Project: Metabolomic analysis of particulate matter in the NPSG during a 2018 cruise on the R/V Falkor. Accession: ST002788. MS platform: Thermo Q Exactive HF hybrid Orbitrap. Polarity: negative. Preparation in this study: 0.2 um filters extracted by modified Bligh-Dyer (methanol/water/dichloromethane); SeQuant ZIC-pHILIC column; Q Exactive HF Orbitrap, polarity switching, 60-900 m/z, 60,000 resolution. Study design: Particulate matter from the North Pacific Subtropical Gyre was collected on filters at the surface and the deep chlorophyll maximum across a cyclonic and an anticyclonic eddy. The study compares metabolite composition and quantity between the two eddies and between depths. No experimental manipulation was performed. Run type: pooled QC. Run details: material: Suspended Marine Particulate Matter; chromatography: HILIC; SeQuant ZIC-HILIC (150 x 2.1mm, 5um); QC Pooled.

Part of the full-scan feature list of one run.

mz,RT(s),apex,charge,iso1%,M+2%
94.029,982,1.4e5,-,-,-
90.009,983,3.7e5,-,-,-
120.019,983,1.4e5,-,-,-
210.078,983,1.3e5,-,-,-
121.029,984,2.3e5,-,-,-
83.993,984,1.1e5,-,-,-
113.035,984,9.9e4,-,-,-
117.003,984,9.7e4,-,-,-
119.024,985,2.1e5,-,-,-
134.071,985,1.4e5,-,-,-
174.067,985,1.3e5,-,-,-
166.054,985,1.2e5,-,-,-
133.059,985,1.1e5,-,-,-
139.050,985,9.0e4,-,-,-
131.035,986,6.6e5,-,-,-
120.056,986,5.9e5,-,-,-
92.024,986,5.9e5,-,-,-
121.051,986,5.7e5,-,-,-
136.051,986,5.5e5,-,-,-
148.051,986,5.2e5,-,-,-
122.035,986,5.0e5,-,-,-
157.051,986,4.5e5,-,-,-
189.078,986,2.5e5,-,-,-
184.062,986,2.3e5,-,-,-
137.035,986,2.1e5,-,-,-
173.082,986,1.9e5,-,-,-
190.073,986,1.4e5,-,-,-
166.062,986,1.2e5,-,-,-
61.027,988,2.8e5,-,-,-
116.019,988,1.1e5,-,-,-
60.957,989,2.6e5,-,-,-
138.019,991,1.1e5,-,-,-
147.029,992,9.5e4,-,-,-
61.001,994,7.0e5,-,-,-
219.175,994,2.4e5,-,-,-
135.982,994,1.1e5,-,-,-
284.268,995,1.2e5,-,-,-
108.936,996,9.9e4,-,-,-
60.957,997,1.8e5,-,-,-
118.941,998,6.6e5,-,-,-
156.942,998,6.3e5,-,-,-
60.870,998,6.3e5,-,-,-
60.967,998,4.5e5,-,-,-
346.872,998,2.9e5,-,-,-
142.962,998,1.9e5,-,-,-
114.985,998,1.5e5,-,-,-
198.956,998,1.3e5,-,-,-
128.034,998,1.1e5,-,-,-
107.024,1000,7.1e5,-,-,-
163.062,1000,6.8e5,-,-,-
120.056,1000,6.0e5,-,-,-
150.067,1000,5.8e5,-,-,-
95.024,1000,5.4e5,-,-,-
82.040,1000,5.4e5,-,-,-
175.062,1000,5.0e5,-,-,-
99.019,1000,3.1e5,-,-,-
187.062,1000,3.0e5,-,-,-
137.035,1000,2.9e5,-,-,-
119.024,1000,2.4e5,-,-,-
113.035,1000,2.1e5,-,-,-
139.050,1000,2.0e5,-,-,-
173.082,1000,1.8e5,-,-,-
123.019,1000,1.8e5,-,-,-
164.046,1000,1.8e5,-,-,-
116.024,1000,1.8e5,-,-,-
96.056,1000,1.8e5,-,-,-
150.030,1000,1.7e5,-,-,-
120.019,1000,1.7e5,-,-,-
133.040,1000,1.6e5,-,-,-
200.058,1000,1.6e5,-,-,-
84.019,1000,1.6e5,-,-,-
94.004,1000,1.4e5,-,-,-
104.024,1000,1.4e5,-,-,-
135.056,1000,1.2e5,-,-,-
183.067,1000,1.2e5,-,-,-
156.056,1000,1.1e5,-,-,-
133.059,1000,1.1e5,-,-,-
213.089,1000,1.0e5,-,-,-
89.013,1001,1.2e5,-,-,-
256.947,1001,1.1e5,-,-,-
103.039,1001,9.4e4,-,-,-
171.102,1001,8.9e4,-,-,-
83.993,1002,1.1e5,-,-,-
114.935,1002,2.7e5,-,-,-
107.037,1002,1.0e5,-,-,-
69.008,1003,2.4e5,-,-,-
61.027,1003,2.0e5,-,-,-
191.057,1003,1.0e5,-,-,-
173.104,1004,3.2e5,-,-,-
61.003,1004,2.0e5,-,-,-
72.008,1004,1.2e5,-,-,-
117.003,1004,1.2e5,-,-,-
348.870,1004,1.1e5,-,-,-
135.030,1004,1.0e5,-,-,-
60.974,1005,1.7e5,-,-,-
108.019,1009,4.5e5,-,-,-
94.029,1009,1.4e5,-,-,-
76.003,1009,1.2e5,-,-,-
97.065,1009,9.9e4,-,-,-
227.446,1010,1.2e5,-,-,-
